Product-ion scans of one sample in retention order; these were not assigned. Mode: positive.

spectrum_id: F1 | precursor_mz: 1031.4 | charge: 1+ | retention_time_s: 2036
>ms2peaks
320.3	92,
377.3	147,
391.4	394,
392.4	128,
449.3	240,
463.3	632,
464.3	166,
481.3	203,
580.4	109,
590.3	81,
594.4	433,
595.4	139,
657.6	134,
679.4	290,
693.5	661,
694.5	214,
695.5	112,
707.5	208,
714.6	94,
728.6	273,
729.6	167,
786.6	294,
787.5	141,
800.6	999,
801.6	386,
818.6	148,
887.7	151,
917.7	188,
918.7	90,
931.7	437,
932.8	245,
933.8	119,
958.8	225,
959.8	131,
1002.8	131,
1012.8	122
//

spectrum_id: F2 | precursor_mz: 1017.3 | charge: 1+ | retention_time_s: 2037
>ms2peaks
377.3	178,
391.3	114,
435.3	133,
449.3	528,
450.2	68,
463.3	186,
467.3	142,
481.4	78,
566.3	119,
580.4	316,
581.3	71,
594.4	115,
595.3	77,
643.5	108,
665.4	162,
679.5	549,
680.5	164,
689.5	70,
693.5	186,
714.6	340,
715.6	137,
772.5	105,
786.6	999,
787.5	204,
788.6	78,
800.6	110,
804.6	143,
873.7	98,
874.7	76,
917.7	401,
918.6	245,
944.7	229,
945.8	123,
988.8	130,
989.7	85,
998.7	107
//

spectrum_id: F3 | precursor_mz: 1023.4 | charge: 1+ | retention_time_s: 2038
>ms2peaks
395.4	76,
441.3	203,
442.3	56,
451.4	34,
469.4	53,
508.4	53,
536.4	66,
554.4	114,
582.4	62,
653.5	90,
663.5	41,
667.5	121,
668.5	66,
671.5	425,
672.5	135,
681.6	54,
682.6	51,
685.5	999,
686.5	343,
687.5	71,
695.5	66,
778.6	60,
794.7	69,
795.7	66,
846.6	44,
863.7	58,
873.7	42,
874.6	54,
891.7	125,
909.7	98,
910.7	71,
923.7	35,
986.8	45,
1004.8	456,
1005.8	239,
1006.8	59
//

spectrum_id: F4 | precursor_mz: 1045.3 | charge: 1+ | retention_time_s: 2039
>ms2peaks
320.3	113,
365.4	94,
391.3	631,
392.3	182,
463.3	999,
464.3	266,
481.3	283,
482.3	96,
594.4	531,
595.4	192,
657.6	144,
658.6	92,
693.5	386,
694.5	91,
707.5	893,
708.5	206,
728.6	327,
729.6	165,
742.6	121,
800.6	885,
801.6	377,
802.6	155,
814.6	373,
815.6	125,
818.6	195,
819.6	125,
901.8	153,
902.8	153,
931.7	457,
932.7	191,
945.7	129,
972.8	204,
973.8	182,
1016.8	171,
1026.8	179,
1027.8	112
//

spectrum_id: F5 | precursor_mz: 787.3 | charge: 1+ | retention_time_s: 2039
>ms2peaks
328.3	309,
400.3	266,
402.3	272,
408.4	162,
504.4	999,
522.3	504,
535.4	173,
544.4	167,
565.4	411,
599.6	561,
600.5	200,
601.5	357,
604.5	226,
606.8	240,
613.9	169,
632.6	316,
641.5	201,
654.6	270,
657.6	168,
701.7	482,
718.3	308,
732.0	174,
750.8	468,
751.5	167,
755.9	238,
762.4	249,
762.8	169,
764.4	465,
768.4	253,
769.6	423,
771.4	241,
772.0	315,
773.4	257,
777.6	186,
778.3	480,
785.0	245
//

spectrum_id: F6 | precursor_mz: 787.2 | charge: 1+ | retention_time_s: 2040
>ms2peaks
402.5	303,
424.3	680,
429.3	389,
445.3	297,
448.4	384,
487.4	373,
493.3	491,
509.2	380,
522.3	521,
523.4	306,
529.1	546,
531.4	331,
599.0	458,
599.6	464,
600.5	730,
602.6	301,
603.6	378,
612.5	403,
633.4	347,
674.0	302,
685.5	308,
717.3	746,
722.9	820,
723.5	520,
731.1	535,
735.8	462,
755.3	602,
761.4	490,
762.7	999,
764.4	420,
764.9	865,
766.5	298,
767.0	864,
769.9	620,
776.0	362,
777.5	449
//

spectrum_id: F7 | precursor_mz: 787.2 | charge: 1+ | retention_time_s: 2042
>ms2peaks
401.3	247,
402.4	370,
427.3	332,
467.5	366,
504.3	999,
505.4	577,
515.4	345,
523.5	413,
534.4	280,
535.3	283,
572.5	166,
579.3	176,
584.0	190,
594.6	181,
596.9	338,
599.7	538,
600.5	385,
604.8	168,
613.5	686,
614.4	174,
653.4	174,
674.6	245,
691.7	259,
701.5	235,
707.9	249,
712.8	286,
723.0	400,
735.5	292,
738.6	255,
742.4	346,
755.4	466,
757.5	306,
767.6	177,
768.7	168,
769.8	271,
777.5	475
//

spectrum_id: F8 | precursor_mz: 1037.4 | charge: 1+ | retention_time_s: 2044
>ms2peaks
370.3	52,
441.3	160,
442.4	35,
465.4	37,
483.4	48,
536.4	48,
554.4	120,
560.4	31,
572.4	34,
596.5	76,
597.5	32,
659.5	33,
667.5	146,
668.5	55,
677.5	61,
685.5	999,
686.5	258,
695.7	81,
696.6	34,
792.6	62,
793.6	41,
808.6	68,
809.8	31,
877.8	46,
887.7	45,
905.7	109,
906.7	70,
923.7	104,
924.7	59,
1000.9	42,
1001.8	53,
1018.9	329,
1019.8	246,
1020.8	90
//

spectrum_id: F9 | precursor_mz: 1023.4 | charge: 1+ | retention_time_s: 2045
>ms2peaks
338.2	50,
395.3	51,
441.4	175,
442.3	68,
508.4	35,
509.4	39,
536.4	89,
554.5	117,
555.4	80,
564.4	67,
582.5	86,
653.5	72,
654.5	52,
663.5	37,
667.5	126,
668.6	40,
671.5	544,
672.5	173,
677.6	44,
681.5	94,
685.5	999,
686.5	333,
687.6	43,
695.6	40,
794.7	100,
863.7	92,
864.7	42,
891.7	184,
892.7	65,
909.7	107,
910.8	56,
923.7	50,
986.7	47,
1004.8	475,
1005.8	182,
1006.8	69
//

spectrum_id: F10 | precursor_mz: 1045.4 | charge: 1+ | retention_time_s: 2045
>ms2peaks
320.3	134,
366.3	81,
375.4	83,
391.3	547,
392.4	107,
463.3	999,
464.3	182,
481.3	205,
482.4	97,
576.4	83,
594.4	485,
595.4	215,
657.5	123,
693.5	561,
694.5	116,
707.5	898,
708.5	202,
728.6	348,
729.5	125,
742.6	112,
800.6	726,
801.6	416,
802.6	110,
814.6	401,
815.6	198,
818.6	128,
901.7	203,
902.8	83,
931.7	348,
932.7	114,
945.7	186,
946.8	144,
972.8	249,
973.8	141,
1016.8	118,
1026.7	168
//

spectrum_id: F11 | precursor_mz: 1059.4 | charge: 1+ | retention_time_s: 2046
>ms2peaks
320.4	69,
366.3	62,
391.4	417,
392.4	100,
463.3	826,
464.3	206,
481.3	214,
482.3	80,
594.4	499,
595.4	147,
596.4	64,
618.4	62,
671.6	123,
672.6	60,
707.5	910,
708.5	298,
716.7	75,
717.5	60,
742.6	252,
743.6	165,
744.6	78,
796.6	89,
814.6	999,
815.6	292,
816.6	123,
832.6	137,
915.7	69,
945.7	453,
946.7	179,
947.7	69,
960.7	88,
986.8	228,
987.8	96,
1030.8	97,
1040.8	112,
1041.8	81
//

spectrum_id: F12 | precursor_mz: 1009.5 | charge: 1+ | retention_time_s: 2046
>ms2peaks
395.3	50,
441.3	171,
455.4	34,
469.4	42,
536.4	52,
540.4	84,
554.5	51,
564.4	57,
568.4	52,
582.5	122,
639.4	70,
653.4	130,
654.5	97,
657.5	462,
658.5	102,
663.6	52,
667.5	54,
671.5	999,
672.5	304,
673.4	86,
681.6	78,
685.5	195,
686.5	36,
778.6	56,
780.6	97,
849.6	110,
859.7	54,
877.6	56,
895.7	85,
909.7	105,
910.6	63,
972.7	49,
973.7	37,
990.8	537,
991.8	294,
992.7	90
//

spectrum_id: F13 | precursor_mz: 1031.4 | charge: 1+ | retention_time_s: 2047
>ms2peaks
377.3	106,
391.3	314,
449.3	346,
463.3	724,
464.3	182,
467.3	138,
481.3	173,
580.4	140,
594.4	332,
595.4	132,
657.5	123,
658.6	88,
679.5	348,
693.5	502,
694.5	174,
703.6	89,
707.5	88,
728.6	333,
729.6	200,
782.4	91,
786.6	166,
800.6	999,
801.6	379,
802.6	114,
818.5	120,
887.8	144,
888.7	169,
917.7	138,
931.7	362,
932.7	259,
933.7	94,
958.8	242,
959.8	139,
1002.8	154,
1012.7	188,
1013.8	88
//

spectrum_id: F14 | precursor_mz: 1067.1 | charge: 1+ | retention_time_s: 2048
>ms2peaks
481.3	41,
498.4	46,
684.6	143,
685.6	50,
697.5	78,
698.5	110,
699.6	32,
706.6	35,
711.5	137,
712.5	83,
715.5	43,
724.5	254,
725.5	102,
726.5	41,
729.5	78,
738.6	111,
739.5	39,
822.6	57,
901.7	66,
902.7	31,
935.7	35,
968.8	38,
1030.8	367,
1031.8	156,
1032.1	36,
1032.7	77,
1048.8	999,
1049.7	461,
1050.7	137
//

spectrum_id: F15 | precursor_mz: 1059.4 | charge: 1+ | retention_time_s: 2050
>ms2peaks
320.3	109,
365.4	65,
391.3	527,
392.3	77,
463.3	959,
464.3	184,
481.2	202,
482.3	81,
594.4	449,
595.4	130,
671.6	155,
672.6	73,
707.5	856,
708.5	257,
709.4	53,
716.6	104,
717.5	62,
742.6	412,
743.6	167,
796.6	70,
814.6	999,
815.6	521,
816.6	125,
832.6	120,
833.6	68,
915.8	129,
916.8	56,
945.7	353,
946.7	193,
947.7	61,
960.8	72,
986.8	183,
987.8	181,
1030.8	105,
1040.8	102,
1041.9	88
//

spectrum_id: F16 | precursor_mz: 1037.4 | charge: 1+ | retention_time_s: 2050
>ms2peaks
441.3	145,
509.4	38,
536.4	55,
554.4	79,
555.3	36,
560.5	38,
578.5	38,
596.5	83,
667.5	131,
668.5	52,
677.6	33,
685.5	999,
686.5	307,
695.5	58,
699.5	33,
808.6	38,
859.7	31,
877.7	74,
878.7	47,
887.7	38,
905.7	91,
906.8	50,
923.7	90,
924.7	47,
1018.8	322,
1019.8	173,
1020.8	40
//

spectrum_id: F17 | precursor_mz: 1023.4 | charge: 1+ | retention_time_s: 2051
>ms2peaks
395.3	51,
441.3	227,
508.4	46,
536.4	42,
554.4	138,
582.5	114,
583.4	47,
596.5	38,
645.5	46,
653.5	122,
663.5	52,
667.5	188,
668.5	52,
671.5	561,
672.5	226,
681.6	82,
685.5	999,
686.5	314,
687.5	44,
695.7	42,
778.6	66,
792.5	44,
794.7	111,
795.6	39,
845.7	64,
863.7	74,
873.7	55,
891.7	124,
892.7	66,
909.7	127,
923.8	81,
986.7	74,
987.8	37,
1004.8	529,
1005.8	304,
1006.8	39
//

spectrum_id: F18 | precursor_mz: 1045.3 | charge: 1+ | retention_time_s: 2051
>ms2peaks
320.3	140,
391.3	488,
392.3	100,
463.3	999,
464.3	220,
481.4	245,
482.4	85,
594.4	697,
595.4	219,
657.6	129,
685.6	105,
693.5	585,
694.5	149,
707.5	762,
708.4	232,
728.6	408,
729.6	160,
742.6	202,
800.6	886,
801.6	343,
802.6	144,
814.6	453,
815.6	157,
818.5	164,
901.8	163,
902.8	93,
931.7	363,
932.6	189,
945.8	234,
946.7	224,
972.8	245,
973.9	176,
1016.8	89,
1017.8	92,
1026.8	140,
1027.8	100
//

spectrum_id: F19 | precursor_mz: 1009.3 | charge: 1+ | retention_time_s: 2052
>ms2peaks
423.3	50,
427.3	97,
441.3	151,
442.4	56,
522.3	53,
536.5	52,
540.3	155,
554.4	66,
568.4	52,
582.4	130,
583.4	46,
639.4	99,
653.5	164,
654.4	56,
657.5	480,
658.5	145,
671.5	999,
672.5	275,
681.6	80,
682.6	45,
685.5	144,
686.6	58,
778.6	54,
780.7	58,
796.6	51,
849.7	134,
859.6	46,
877.7	87,
878.7	54,
909.7	166,
910.7	68,
972.8	86,
973.8	48,
990.8	737,
991.8	315,
992.8	62
//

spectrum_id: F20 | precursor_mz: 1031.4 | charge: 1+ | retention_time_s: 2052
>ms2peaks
377.3	152,
391.3	311,
392.3	116,
449.3	253,
463.3	653,
464.3	168,
467.3	80,
481.3	188,
580.3	146,
594.4	375,
595.4	116,
657.5	191,
679.5	253,
685.5	73,
693.5	839,
694.5	113,
702.6	73,
703.6	72,
714.5	77,
728.6	394,
729.6	188,
786.6	205,
800.6	999,
801.5	275,
818.6	143,
819.6	126,
887.8	119,
917.7	130,
931.7	379,
932.7	131,
933.8	85,
958.8	329,
959.8	203,
1002.8	134,
1003.8	88,
1012.8	149
//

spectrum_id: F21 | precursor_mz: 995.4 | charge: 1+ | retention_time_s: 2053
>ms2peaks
427.3	125,
441.3	60,
494.4	58,
522.3	89,
532.4	52,
540.4	64,
568.5	102,
569.5	72,
625.4	80,
631.5	64,
639.5	203,
640.4	67,
643.5	289,
644.5	67,
649.5	58,
653.5	65,
657.5	999,
658.5	267,
659.3	62,
667.5	141,
671.5	324,
672.5	134,
766.6	91,
818.7	53,
835.6	92,
863.7	89,
864.6	62,
877.7	59,
895.6	215,
896.7	95,
897.7	52,
958.7	78,
959.8	87,
976.8	548,
977.8	321,
978.8	77
//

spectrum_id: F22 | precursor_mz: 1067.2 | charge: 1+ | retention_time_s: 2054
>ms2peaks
365.3	31,
481.2	48,
498.3	53,
684.5	124,
685.6	47,
697.5	103,
698.5	133,
699.6	34,
711.5	149,
712.5	87,
715.5	60,
720.6	30,
724.6	215,
725.6	86,
729.5	69,
730.5	41,
738.6	131,
739.6	44,
901.7	76,
968.8	43,
1030.8	298,
1031.8	179,
1032.8	75,
1048.8	999,
1049.7	551,
1050.7	137
//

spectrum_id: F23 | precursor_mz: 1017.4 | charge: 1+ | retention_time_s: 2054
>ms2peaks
377.3	327,
391.3	111,
435.3	190,
449.2	521,
450.3	152,
463.3	199,
467.3	201,
566.4	107,
580.4	380,
581.4	75,
594.3	117,
643.4	116,
665.3	196,
679.5	603,
680.5	175,
693.5	241,
714.6	389,
768.4	79,
772.6	77,
774.7	107,
786.6	999,
787.6	393,
788.5	75,
804.6	112,
805.6	114,
873.8	128,
874.7	103,
917.7	563,
918.7	199,
919.8	86,
944.8	203,
945.7	130,
988.7	175,
989.9	124,
998.8	191,
999.8	86
//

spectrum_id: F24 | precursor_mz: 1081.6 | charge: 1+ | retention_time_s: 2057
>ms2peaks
365.3	40,
369.2	41,
481.3	39,
485.3	45,
498.3	70,
698.6	174,
699.6	81,
711.5	258,
712.5	90,
720.6	61,
729.5	137,
730.4	53,
738.6	387,
739.6	163,
740.5	50,
822.5	42,
915.8	53,
916.7	31,
982.9	36,
1044.8	428,
1045.8	150,
1046.8	55,
1062.8	999,
1063.8	514,
1064.7	199
//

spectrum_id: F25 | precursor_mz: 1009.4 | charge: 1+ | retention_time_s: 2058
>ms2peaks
328.3	59,
427.3	103,
441.3	182,
451.4	47,
469.4	76,
522.4	67,
536.4	68,
540.4	65,
564.5	64,
582.4	103,
639.5	142,
645.5	50,
653.5	176,
654.5	78,
657.5	561,
658.5	181,
663.6	77,
671.5	999,
672.5	312,
681.6	99,
682.6	67,
685.5	137,
778.5	107,
780.7	79,
781.6	51,
849.7	133,
850.7	52,
877.7	119,
891.7	53,
895.7	54,
909.7	106,
910.7	94,
972.7	49,
973.8	61,
990.8	686,
991.8	299
//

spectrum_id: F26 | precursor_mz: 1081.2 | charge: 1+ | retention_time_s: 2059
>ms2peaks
365.3	36,
481.3	42,
485.3	33,
498.3	110,
499.3	41,
698.6	210,
699.6	105,
711.5	296,
712.5	106,
720.6	36,
721.6	38,
729.5	202,
730.6	34,
738.6	424,
739.6	126,
822.5	43,
915.7	53,
916.7	45,
933.8	41,
949.7	52,
982.8	69,
983.8	36,
1044.8	399,
1045.8	254,
1046.8	109,
1062.8	999,
1063.8	646,
1064.8	212,
1067.8	38
//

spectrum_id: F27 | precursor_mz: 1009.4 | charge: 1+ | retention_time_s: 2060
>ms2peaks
427.4	82,
441.3	155,
469.4	63,
522.3	58,
540.4	115,
554.5	77,
564.5	67,
568.4	70,
582.4	92,
583.4	48,
639.5	100,
653.4	150,
654.5	57,
657.5	598,
658.4	189,
663.6	66,
671.5	999,
672.5	270,
673.4	56,
681.5	126,
682.6	57,
685.5	116,
778.5	72,
781.7	49,
849.7	52,
850.7	60,
877.7	96,
878.8	46,
891.6	47,
909.8	166,
910.8	47,
972.9	69,
973.7	49,
990.8	618,
991.8	358,
992.7	87
//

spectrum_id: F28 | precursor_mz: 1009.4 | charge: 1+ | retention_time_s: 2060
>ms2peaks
423.4	66,
427.3	109,
441.3	159,
469.4	132,
540.3	88,
541.3	48,
546.4	44,
564.4	80,
568.4	57,
582.5	76,
639.4	157,
653.5	139,
654.5	51,
657.5	598,
658.5	189,
663.5	58,
671.5	999,
672.5	275,
681.5	131,
682.6	45,
685.4	144,
762.6	39,
778.6	63,
779.5	65,
780.7	100,
796.6	52,
849.6	80,
859.7	42,
877.7	102,
891.7	79,
909.7	160,
910.7	93,
972.8	83,
990.7	667,
991.8	228,
992.8	109
//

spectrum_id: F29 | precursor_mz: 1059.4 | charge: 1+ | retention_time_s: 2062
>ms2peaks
320.3	83,
365.3	60,
391.3	413,
392.4	101,
463.3	911,
464.3	165,
481.3	251,
482.3	91,
594.4	441,
595.3	131,
671.5	185,
707.5	988,
708.5	323,
709.5	60,
716.5	77,
717.6	92,
742.6	372,
743.6	189,
796.6	94,
814.6	999,
815.6	340,
817.6	62,
832.6	145,
833.6	100,
915.8	125,
916.8	65,
945.7	425,
946.7	224,
947.8	59,
960.7	72,
986.9	200,
987.8	203,
1030.8	145,
1031.7	74,
1040.8	160,
1041.8	132
//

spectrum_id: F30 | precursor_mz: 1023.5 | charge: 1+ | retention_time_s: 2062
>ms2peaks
395.3	63,
396.3	56,
441.3	245,
442.3	73,
508.3	68,
536.3	85,
540.5	67,
554.4	150,
564.5	56,
572.4	58,
582.5	128,
653.5	156,
663.5	58,
667.5	140,
671.5	999,
672.5	307,
673.5	63,
681.6	68,
685.5	872,
686.5	294,
687.5	61,
695.5	80,
778.6	61,
794.7	75,
863.7	91,
864.7	82,
873.7	65,
874.7	62,
891.6	125,
905.7	75,
909.7	98,
910.7	53,
923.8	70,
1004.8	707,
1005.8	370,
1006.7	57
//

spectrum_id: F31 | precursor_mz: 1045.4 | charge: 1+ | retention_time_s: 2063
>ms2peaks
320.3	131,
365.3	93,
391.3	586,
392.3	170,
449.4	101,
463.3	999,
464.3	152,
481.3	262,
482.4	98,
594.4	639,
595.4	148,
657.5	87,
693.5	629,
694.5	165,
707.5	586,
708.5	162,
728.6	196,
729.6	118,
742.6	289,
800.6	654,
801.6	230,
802.6	101,
814.6	569,
815.5	219,
818.6	111,
832.7	128,
901.8	150,
902.8	102,
931.8	324,
932.7	145,
945.7	260,
946.7	194,
972.8	218,
973.8	167,
1016.8	131,
1026.8	223
//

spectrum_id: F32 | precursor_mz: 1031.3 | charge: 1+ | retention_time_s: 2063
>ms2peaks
377.3	253,
391.3	281,
449.3	429,
450.3	82,
463.3	503,
464.3	150,
467.3	115,
481.3	150,
580.4	230,
581.4	85,
594.4	300,
595.4	83,
657.5	116,
679.5	393,
680.5	83,
693.5	548,
694.5	111,
702.6	77,
728.6	277,
729.5	117,
786.6	144,
787.6	82,
788.6	71,
800.6	999,
801.6	301,
818.6	119,
887.8	201,
917.7	88,
931.7	454,
932.7	168,
933.7	99,
958.8	342,
959.8	131,
1002.7	80,
1012.8	102,
1013.7	94
//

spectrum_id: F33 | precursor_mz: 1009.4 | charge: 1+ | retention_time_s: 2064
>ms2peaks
342.2	50,
356.4	50,
395.3	47,
427.2	100,
441.3	160,
442.2	49,
508.4	60,
540.4	83,
546.4	45,
554.4	45,
564.4	57,
582.5	99,
639.5	160,
645.5	64,
653.5	156,
657.5	821,
658.4	251,
663.6	53,
671.5	999,
672.5	348,
673.5	49,
681.5	95,
685.5	120,
686.5	48,
778.6	101,
780.7	67,
849.7	45,
859.7	47,
877.7	61,
878.7	74,
909.7	133,
910.7	52,
972.8	71,
990.8	730,
991.7	303,
992.8	80
//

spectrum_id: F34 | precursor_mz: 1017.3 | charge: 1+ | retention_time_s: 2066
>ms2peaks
351.3	124,
359.1	90,
377.4	244,
435.3	257,
449.3	492,
463.4	190,
468.3	148,
580.3	378,
582.3	108,
633.4	89,
643.6	94,
665.4	456,
676.3	96,
679.5	532,
688.5	188,
693.5	179,
714.5	214,
715.6	311,
730.5	117,
769.5	134,
770.5	115,
774.8	114,
786.6	999,
787.6	130,
800.8	94,
804.6	112,
873.6	126,
917.7	306,
918.6	223,
919.6	117,
944.8	264,
945.7	354,
954.8	93,
988.8	125,
998.7	202,
999.6	127
//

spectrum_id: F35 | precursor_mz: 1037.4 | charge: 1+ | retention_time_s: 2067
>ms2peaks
395.3	33,
441.3	136,
442.3	30,
455.3	40,
483.4	43,
508.4	39,
554.4	101,
572.4	37,
596.4	78,
597.5	30,
659.6	48,
667.5	167,
668.5	37,
677.5	56,
685.5	999,
686.5	336,
687.5	35,
695.6	55,
792.6	63,
808.7	45,
877.7	85,
887.7	31,
905.7	136,
906.7	56,
923.7	97,
924.7	64,
1000.7	31,
1018.8	326,
1019.8	189,
1020.8	51
//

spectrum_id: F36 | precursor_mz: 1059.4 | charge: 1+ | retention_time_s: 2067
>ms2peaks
320.3	101,
365.3	67,
391.3	504,
392.3	87,
463.3	797,
464.3	216,
481.3	189,
482.3	66,
594.4	370,
595.4	117,
618.5	96,
671.6	121,
707.5	999,
708.5	229,
709.5	75,
717.6	79,
742.6	388,
743.6	201,
796.6	72,
814.6	979,
815.6	489,
816.6	97,
832.7	197,
833.6	82,
915.8	199,
916.7	83,
927.7	69,
945.7	383,
946.7	150,
959.8	65,
986.8	222,
987.8	140,
1030.9	101,
1031.8	74,
1040.8	196,
1041.8	77
//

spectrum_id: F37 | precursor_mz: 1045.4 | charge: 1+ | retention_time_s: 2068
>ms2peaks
320.3	94,
391.3	505,
392.3	150,
449.3	101,
463.3	999,
464.3	228,
481.3	264,
594.4	616,
595.3	215,
604.4	121,
671.5	114,
693.5	726,
694.5	168,
707.5	569,
708.4	153,
728.6	258,
742.6	181,
743.7	183,
800.6	502,
801.6	243,
814.6	624,
815.6	221,
818.6	102,
832.6	123,
901.7	155,
902.7	102,
931.7	266,
932.7	127,
945.7	362,
946.8	177,
947.8	145,
972.8	259,
973.8	159,
1016.8	110,
1026.8	146,
1027.9	107
//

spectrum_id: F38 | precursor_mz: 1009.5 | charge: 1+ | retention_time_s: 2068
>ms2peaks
427.3	99,
441.3	132,
508.4	50,
526.4	44,
536.4	57,
540.4	75,
541.4	53,
554.4	49,
564.4	63,
582.5	82,
639.4	129,
640.4	53,
653.4	193,
657.5	771,
658.5	227,
659.4	48,
663.6	71,
667.5	42,
671.5	999,
672.5	276,
673.5	61,
681.5	120,
685.5	123,
686.6	52,
778.6	43,
780.6	61,
849.7	98,
877.7	70,
891.8	53,
909.7	134,
910.7	159,
972.8	110,
973.8	42,
990.8	632,
991.8	312,
992.8	76
//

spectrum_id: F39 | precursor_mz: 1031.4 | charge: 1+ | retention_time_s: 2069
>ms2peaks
377.3	213,
391.3	201,
449.3	285,
450.3	105,
463.3	453,
464.3	123,
467.3	93,
481.3	139,
580.4	222,
581.4	75,
594.4	311,
657.6	108,
679.5	272,
680.5	152,
693.5	533,
694.4	95,
703.4	84,
728.6	194,
729.6	132,
782.5	65,
786.6	117,
800.6	999,
801.6	287,
818.6	98,
819.6	101,
887.7	121,
888.8	85,
917.7	118,
931.7	321,
932.7	234,
933.7	80,
958.8	194,
959.7	105,
1002.8	161,
1012.8	181,
1013.8	105
//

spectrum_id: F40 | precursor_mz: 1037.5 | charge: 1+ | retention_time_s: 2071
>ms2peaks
352.4	38,
423.2	30,
441.4	188,
442.4	33,
465.3	33,
508.4	35,
536.4	35,
554.4	61,
572.4	31,
578.5	42,
596.5	65,
667.5	78,
668.5	52,
677.6	58,
685.5	999,
686.5	293,
687.5	36,
695.6	49,
792.7	30,
808.8	53,
877.8	61,
905.7	118,
906.7	43,
923.7	86,
924.7	51,
1018.8	328,
1019.8	166,
1020.8	54
//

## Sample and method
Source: Actinobacteria
Mass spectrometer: amaZon ETD
Preparation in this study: 1 L cultures in IPS-2 medium extracted with EtOAc or BuOH; 100 ug analysed by LC-MS/MS on amaZon ETD ion trap.
Extract: butanol
Strain: CNX657
Medium: IPS-2
Method: amaZon ETD ion trap
Dataset: actinomycete CNQ796, CNQ027, CNP993, CNP994, CNT335, CNX449, CNX657 extracts
